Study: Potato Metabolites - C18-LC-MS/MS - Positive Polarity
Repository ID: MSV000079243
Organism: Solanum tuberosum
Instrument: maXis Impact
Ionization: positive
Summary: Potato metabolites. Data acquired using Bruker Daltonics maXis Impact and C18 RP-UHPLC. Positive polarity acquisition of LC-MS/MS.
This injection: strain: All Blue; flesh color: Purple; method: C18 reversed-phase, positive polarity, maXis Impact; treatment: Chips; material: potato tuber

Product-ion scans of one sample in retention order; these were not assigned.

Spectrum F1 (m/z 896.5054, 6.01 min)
137.0891 4, 220.1136 3, 243.1975 3, 293.0871 4, 303.1037 3, 311.1479 4, 317.0541 3, 409.3122 4, 423.2266 3, 437.1822 3, 486.2212 3, 534.1835 3, 622.0342 3, 627.1276 3, 656.1979 3, 662.2168 3, 667.7390 3, 768.4343 3, 802.8584 4, 805.7964 3, 807.2137 3, 877.5941 3, 880.0049 3, 892.4440 4, 892.5247 4, 893.5068 3, 894.5541 3, 896.4989 100

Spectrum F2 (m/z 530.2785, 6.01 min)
97.0274 18, 111.0042 17, 111.0449 16, 111.0670 18, 120.0535 18, 120.0831 17, 129.0152 19, 129.0544 23, 159.1159 18, 166.0497 16, 183.1487 15, 202.0934 17, 204.0996 20, 210.0452 17, 213.1632 21, 254.0907 15, 257.0724 31, 289.1164 17, 326.1737 33, 386.1392 23, 397.2695 16, 398.2331 20, 398.3437 100, 399.3412 67, 425.2299 17, 436.2265 15, 472.2663 16, 515.1758 23

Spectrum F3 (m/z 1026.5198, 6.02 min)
123.0546 16, 133.0865 10, 147.0402 12, 180.1060 13, 244.1504 12, 261.0327 13, 293.1044 31, 317.0486 16, 317.0753 23, 347.1092 10, 406.0122 10, 421.2042 11, 422.2413 13, 474.1435 10, 479.1170 11, 501.2069 11, 511.1424 10, 550.9864 13, 593.2502 14, 674.1874 10, 675.9646 11, 695.8672 10, 880.4709 10, 889.3017 11, 979.2925 12, 1021.9852 12, 1024.5157 14, 1026.5209 100

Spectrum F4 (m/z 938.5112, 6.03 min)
147.0472 3, 195.0884 3, 206.1157 4, 211.1474 4, 214.0931 3, 223.1596 3, 249.1467 3, 317.0695 5, 318.0783 6, 380.3336 4, 398.3400 4, 457.1402 3, 486.7473 3, 495.2241 3, 543.7107 5, 602.3069 4, 687.2185 3, 694.7764 4, 727.0021 3, 804.0587 3, 868.4973 3, 894.5102 7, 895.5194 6, 923.0101 3, 935.5450 4, 936.5058 4, 936.5452 5, 938.5100 100

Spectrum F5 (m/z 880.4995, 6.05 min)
85.0253 4, 108.0451 3, 128.0495 4, 129.0460 3, 145.0806 3, 215.1213 3, 234.1482 4, 239.0785 3, 242.1381 4, 318.1470 3, 318.1718 3, 323.1923 3, 342.1505 3, 362.1898 4, 410.1372 3, 410.3370 3, 449.1322 3, 500.1034 3, 637.0103 3, 645.2349 4, 721.5386 3, 774.0388 3, 778.4929 3, 842.2783 3, 861.4159 3, 867.9659 3, 878.3616 3, 880.5040 100

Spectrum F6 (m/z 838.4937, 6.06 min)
151.0051 4, 161.0833 3, 163.1521 2, 209.1756 3, 215.1679 3, 218.0774 3, 223.1447 3, 236.0903 2, 273.0705 3, 299.1891 3, 327.1542 3, 348.0974 3, 412.1771 3, 417.4011 3, 433.2992 4, 441.5163 2, 460.2616 3, 460.2914 3, 490.0736 3, 513.5183 3, 562.4048 3, 634.2629 3, 685.3223 3, 727.3665 3, 742.7300 3, 785.9166 3, 832.1064 3, 838.4908 100

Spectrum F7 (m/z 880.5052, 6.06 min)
121.0665 4, 129.0595 3, 134.9671 3, 147.0454 5, 159.0832 3, 167.0349 3, 178.1246 5, 188.0652 3, 206.1252 3, 228.1145 3, 245.0739 4, 273.0410 3, 311.1844 3, 353.1162 3, 380.1469 3, 383.1747 3, 428.3337 3, 530.1832 3, 562.5463 3, 599.7231 3, 658.1854 3, 694.2731 3, 733.1236 3, 808.4169 3, 827.3697 3, 852.4780 4, 878.4980 5, 880.5053 100

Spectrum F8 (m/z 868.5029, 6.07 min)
146.0978 6, 166.1008 6, 179.0999 7, 183.1217 6, 186.1124 7, 201.0628 7, 253.0757 6, 267.1444 7, 276.1613 6, 302.1419 8, 307.1359 7, 320.1930 9, 505.9138 7, 528.7055 6, 583.2239 6, 628.1434 8, 650.6268 6, 675.2612 7, 720.4332 8, 776.2861 6, 798.4300 8, 855.2189 6, 864.5149 32, 865.5248 38, 865.6942 11, 866.4941 100, 866.6411 7, 868.4999 100

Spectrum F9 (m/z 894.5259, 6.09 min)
138.0733 1, 145.0504 2, 163.0632 1, 169.1256 1, 181.1467 1, 194.1120 1, 206.1014 1, 209.1843 1, 259.1215 1, 314.1484 1, 331.1441 1, 345.1841 1, 355.1106 1, 355.2530 1, 386.1837 1, 471.3591 1, 491.9198 1, 527.3989 1, 617.1984 1, 641.2831 1, 644.8984 1, 695.3898 1, 709.2800 1, 713.2601 1, 836.7303 1, 880.7715 1, 892.5036 4, 894.5194 100

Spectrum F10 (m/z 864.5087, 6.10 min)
119.0469 19, 132.1088 20, 191.0822 18, 206.1299 18, 211.1127 18, 254.1619 18, 287.1327 23, 288.1343 18, 289.1070 18, 295.0334 19, 381.1174 18, 398.8642 17, 438.2886 17, 471.7261 25, 492.6831 17, 530.2292 19, 543.7339 22, 605.2823 18, 634.2381 17, 634.6237 18, 643.1878 19, 662.0631 19, 691.2171 24, 723.0883 33, 788.1259 21, 802.8187 18, 819.2714 22, 864.5021 100

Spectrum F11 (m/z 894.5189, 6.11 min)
91.0544 1, 119.0859 1, 129.1016 1, 164.0629 1, 194.1175 1, 204.1705 1, 279.2129 1, 315.2135 1, 361.1347 1, 389.0309 1, 390.2658 1, 391.2577 1, 476.7019 1, 580.1979 1, 595.1886 1, 605.2501 1, 682.0520 1, 754.3008 1, 860.9503 1, 866.3788 1, 871.0027 1, 882.1584 1, 884.2621 1, 891.4548 1, 892.5007 1, 894.5198 100

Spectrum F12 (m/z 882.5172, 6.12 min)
95.0476 3, 111.0397 4, 127.0389 4, 130.0689 3, 152.0282 3, 175.0359 3, 261.1321 3, 317.0793 4, 378.1786 3, 383.2351 3, 387.1727 3, 432.1617 4, 450.7009 3, 453.5082 4, 455.7042 3, 484.1142 3, 503.1002 3, 578.7236 4, 587.8477 3, 610.2428 3, 655.1231 3, 680.7388 4, 702.9499 3, 704.2896 3, 720.3157 4, 879.1078 3, 880.5108 22, 882.5196 100

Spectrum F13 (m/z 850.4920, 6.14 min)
114.1156 7, 156.1053 5, 204.1136 6, 206.0841 5, 232.0928 5, 277.1931 5, 286.1058 5, 304.2191 6, 305.1771 6, 309.1673 6, 317.0554 5, 342.1503 6, 346.7187 5, 388.1224 5, 415.0724 5, 432.1947 8, 499.1830 5, 516.7449 6, 543.1588 5, 623.2343 5, 680.9047 5, 726.2727 5, 737.3802 5, 785.3201 5, 802.8295 5, 805.5473 5, 839.7003 7, 850.4937 100

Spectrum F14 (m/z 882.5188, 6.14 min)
88.0401 17, 108.0781 15, 109.0809 16, 124.0823 12, 161.0731 15, 174.0927 13, 182.1435 13, 205.0664 12, 214.0892 14, 230.1068 15, 299.1012 13, 341.0918 15, 354.3315 13, 465.1673 13, 499.2452 12, 539.2270 14, 554.1127 16, 610.3557 14, 622.0534 12, 666.2390 13, 835.1891 14, 844.7437 13, 858.9676 12, 873.4630 13, 879.2551 13, 880.4570 16, 880.5152 17, 882.5112 100

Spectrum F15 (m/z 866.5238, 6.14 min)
164.0672 2, 164.1131 1, 293.0965 2, 381.0661 2, 415.2628 2, 423.2139 1, 428.6800 2, 449.1277 2, 522.2331 2, 553.1162 2, 569.7800 2, 574.2359 2, 581.3574 1, 593.1771 2, 633.2366 2, 655.7186 2, 706.2485 2, 713.2780 2, 722.8152 2, 742.5294 2, 746.7725 2, 792.2391 1, 821.4378 2, 851.2634 2, 862.4560 2, 864.5239 5, 864.6647 2, 866.5237 100

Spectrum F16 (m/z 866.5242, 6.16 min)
112.0477 5, 210.1948 5, 219.0762 5, 219.1733 4, 239.0384 4, 337.1034 4, 338.1712 4, 343.1439 5, 386.1286 6, 399.1100 4, 430.7036 5, 443.1931 5, 473.0741 4, 490.1878 4, 539.1761 5, 550.2765 5, 551.5599 4, 577.8388 4, 611.1811 4, 724.3715 5, 749.1813 4, 758.2949 4, 781.9969 5, 787.5559 4, 808.6540 4, 864.2552 5, 864.5090 15, 866.5211 100

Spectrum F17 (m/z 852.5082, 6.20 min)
84.0817 5, 198.1215 5, 230.0960 4, 232.0472 3, 235.1104 3, 256.2199 4, 265.1929 3, 285.1379 4, 320.1394 4, 320.1678 6, 344.9732 3, 363.1664 4, 370.6695 4, 397.1897 4, 398.2286 4, 456.2389 4, 531.1998 5, 570.1832 4, 623.2141 4, 682.2801 4, 684.3695 4, 708.2364 4, 795.2638 4, 849.6298 4, 850.3061 5, 850.4956 100, 850.8138 4, 852.5043 77

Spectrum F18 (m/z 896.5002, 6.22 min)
99.0691 5, 114.0966 4, 163.0629 7, 177.0515 4, 219.0676 4, 222.1242 5, 230.1010 4, 268.1057 5, 293.0967 4, 416.0902 4, 435.4336 4, 449.1491 5, 508.2155 5, 533.1269 4, 592.3448 4, 613.2747 4, 705.0817 5, 711.3574 4, 751.4205 5, 806.3099 4, 822.3162 4, 829.2070 4, 836.0346 4, 838.4050 4, 889.3608 6, 891.6915 7, 894.5151 19, 896.5024 100

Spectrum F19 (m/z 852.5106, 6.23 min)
79.0523 10, 91.0620 15, 109.1184 10, 130.0984 13, 147.0431 12, 206.0928 10, 221.1266 10, 232.0982 16, 234.0874 10, 275.1116 10, 275.1908 10, 306.1646 11, 355.1407 10, 412.9285 12, 426.1645 10, 482.2394 11, 552.2425 12, 558.1913 9, 591.2936 11, 594.7718 10, 624.2676 12, 692.5666 9, 756.5309 11, 760.0351 10, 837.3488 11, 841.7303 12, 850.4946 86, 852.5080 100

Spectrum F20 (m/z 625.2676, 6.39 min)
125.9891 3, 267.9414 2, 269.9402 3, 289.9500 2, 332.9485 3, 353.9618 2, 393.9714 5, 394.9656 2, 413.9742 5, 415.9680 4, 455.9795 3, 475.9862 5, 477.9898 7, 478.9887 3, 540.0070 14, 541.0082 4, 558.0131 5, 622.0304 100, 623.0298 45

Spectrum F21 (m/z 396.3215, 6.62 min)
110.0717 11, 113.9861 10, 145.0733 6, 148.0824 6, 159.9949 10, 167.0786 7, 172.0811 11, 183.0033 6, 185.0749 7, 198.1077 6, 208.1531 8, 222.9486 8, 227.2234 9, 240.0540 6, 250.1424 7, 259.1469 7, 267.9525 7, 268.1381 6, 270.1736 6, 285.9579 7, 295.0162 7, 297.0586 7, 308.1856 6, 320.1823 6, 339.9507 6, 348.9474 6, 357.1555 8, 396.3243 100

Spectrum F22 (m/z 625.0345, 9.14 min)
269.9361 2, 289.9421 4, 331.9526 3, 393.9688 6, 413.9782 4, 415.9684 3, 455.9846 3, 475.9926 3, 477.9868 7, 478.9897 2, 540.0047 16, 541.0174 4, 558.0132 5, 559.0146 2, 622.0287 100, 623.0327 39

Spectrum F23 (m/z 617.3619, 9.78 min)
142.9855 34, 144.0957 41, 162.0679 35, 162.0852 69, 163.0703 39, 185.9609 40, 186.9570 37, 241.1277 45, 247.2049 38, 249.9354 55, 261.0269 61, 263.2640 39, 311.9395 48, 322.2604 35, 338.1354 62, 349.1227 37, 393.9633 51, 456.1423 35, 457.9792 69, 476.0005 77, 477.9882 75, 478.0529 60, 480.9484 44, 517.3608 36, 540.0110 100, 558.0060 53, 558.0499 46, 577.1567 37

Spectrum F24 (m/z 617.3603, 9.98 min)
107.0821 29, 126.0974 35, 162.0817 26, 185.9391 39, 191.9850 49, 199.0859 41, 246.9485 28, 247.2079 27, 261.0414 91, 262.2454 27, 267.9269 28, 280.2597 26, 289.9537 44, 293.1242 43, 298.2710 32, 338.1024 28, 351.9630 40, 366.7873 31, 381.0590 29, 413.9898 51, 418.9549 28, 436.0026 26, 457.9530 27, 458.0381 46, 478.0052 40, 485.0384 28, 540.0037 100, 558.0231 33

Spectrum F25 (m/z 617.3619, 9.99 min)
90.0535 66, 98.0605 53, 125.9880 33, 127.0459 39, 128.9400 55, 144.0695 38, 162.0739 81, 163.0881 36, 188.9800 33, 247.9338 31, 261.0501 70, 262.2647 37, 304.8546 30, 308.0012 48, 311.0095 39, 329.9515 34, 341.9412 45, 351.9705 37, 383.1423 35, 393.9800 49, 413.9786 55, 414.0327 49, 455.9927 58, 477.9926 62, 539.9955 100, 558.0140 35, 582.5287 35, 604.2073 35

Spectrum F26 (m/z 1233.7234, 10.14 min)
85.0326 16, 97.0254 15, 115.0373 13, 135.1613 11, 145.0460 10, 162.0802 21, 168.0697 23, 169.1619 12, 295.0950 11, 324.1332 15, 449.1300 11, 598.1354 19, 636.5918 100, 636.7896 12, 637.5916 44, 638.5958 12, 664.6204 30, 665.6199 10, 667.6310 11, 721.1756 11, 760.1956 12, 819.3768 11, 896.3361 12, 922.2236 16, 922.2620 19, 979.6658 13, 1033.8936 14, 1084.3639 11

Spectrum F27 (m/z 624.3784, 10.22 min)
269.9333 4, 289.9386 3, 331.9531 3, 353.9536 2, 393.9698 4, 413.9745 3, 415.9712 4, 455.9832 5, 457.9784 2, 475.9942 5, 477.9884 6, 478.9828 3, 540.0082 14, 541.0046 4, 558.0153 7, 622.0282 100

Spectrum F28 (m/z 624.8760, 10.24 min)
289.9453 2, 291.9347 2, 331.9542 3, 393.9716 3, 413.9778 3, 415.9695 4, 455.9865 5, 475.9955 4, 477.9900 6, 478.9850 2, 540.0048 16, 541.0043 3, 558.0217 6, 622.0290 100, 623.0322 31

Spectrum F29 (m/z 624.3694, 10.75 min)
331.9518 3, 393.9709 4, 413.9747 3, 415.9739 3, 455.9835 3, 457.9837 2, 475.9944 6, 477.9911 6, 540.0063 18, 541.0096 4, 558.0139 5, 622.0292 100

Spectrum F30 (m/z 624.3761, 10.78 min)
245.9394 3, 269.9409 3, 289.9445 2, 331.9507 3, 351.9590 2, 393.9721 6, 413.9769 5, 415.9767 4, 455.9917 5, 475.9946 5, 477.9863 10, 540.0071 17, 541.0032 4, 558.0151 7, 622.0292 100

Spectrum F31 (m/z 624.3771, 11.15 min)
331.9533 2, 393.9704 4, 413.9762 2, 415.9743 3, 455.9848 3, 475.9929 4, 477.9911 7, 540.0055 14, 541.0059 4, 558.0186 6, 622.0292 100

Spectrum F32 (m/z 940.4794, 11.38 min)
91.0335 12, 133.0494 20, 144.0603 15, 145.0628 14, 146.0546 15, 155.0291 15, 162.0748 37, 163.0593 30, 163.0806 13, 195.1023 14, 280.2620 22, 298.3109 14, 300.7990 13, 306.1100 13, 306.1358 15, 324.1276 49, 325.1316 14, 362.9773 14, 437.4273 12, 486.1768 27, 598.1592 18, 664.6181 100, 665.6216 51, 666.6252 31, 760.1895 22, 761.1943 15, 762.2086 13, 923.2535 12

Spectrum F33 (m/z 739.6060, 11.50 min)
105.0689 10, 138.0545 11, 162.0739 8, 169.0634 8, 186.0716 7, 204.0949 9, 219.1174 8, 261.0484 11, 263.2602 8, 264.2612 8, 298.2755 12, 315.2734 8, 329.8497 9, 332.6507 8, 381.0039 8, 381.2942 100, 382.2996 23, 384.2438 8, 384.7194 9, 409.7986 8, 585.3240 10, 597.4850 8, 622.0247 9, 661.6686 13, 664.7922 12, 678.4992 10, 678.6576 9, 680.6266 8

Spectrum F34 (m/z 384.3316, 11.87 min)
93.0711 7, 124.0913 8, 129.0461 13, 132.0403 6, 134.0425 8, 151.0957 11, 163.1061 15, 205.0980 9, 207.2020 8, 254.0606 7, 260.9075 6, 264.8438 7, 320.1328 9, 326.3135 8, 366.2847 7, 382.3134 5, 384.3282 100

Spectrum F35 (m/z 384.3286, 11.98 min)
135.1197 8, 144.9178 11, 147.1163 9, 163.1289 10, 173.0110 9, 195.0968 10, 203.1434 8, 233.1362 9, 240.1189 9, 252.1814 11, 287.2575 8, 299.0980 7, 323.1602 7, 326.1338 7, 341.1729 8, 349.1855 8, 351.2842 8, 384.3331 100

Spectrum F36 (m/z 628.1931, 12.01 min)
149.0436 17, 207.0308 24, 223.0644 82, 224.0643 25, 225.0446 29, 267.0021 25, 281.0515 33, 285.0109 42, 285.0561 9, 286.0049 19, 287.0047 9, 299.0617 37, 300.0602 14, 301.0701 13, 341.0167 26, 342.0100 9, 355.0703 100, 356.0718 31, 356.1793 9, 357.0690 35, 359.0300 23, 360.0287 9, 361.0250 10, 371.1018 35, 372.1013 13, 374.0818 13, 429.0941 20, 430.0955 10

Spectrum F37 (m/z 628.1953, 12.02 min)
207.0323 25, 223.0627 65, 224.0615 33, 225.0469 41, 226.0379 16, 227.0404 9, 266.9979 41, 281.0476 23, 282.0545 12, 285.0095 39, 286.0128 26, 287.0044 9, 297.0848 14, 299.0613 53, 300.0673 19, 301.0662 21, 341.0150 17, 341.0413 9, 355.0705 100, 356.0685 36, 357.0703 22, 358.0517 12, 359.0258 19, 360.0310 10, 371.1015 29, 373.0847 13, 429.0833 17, 543.0208 11
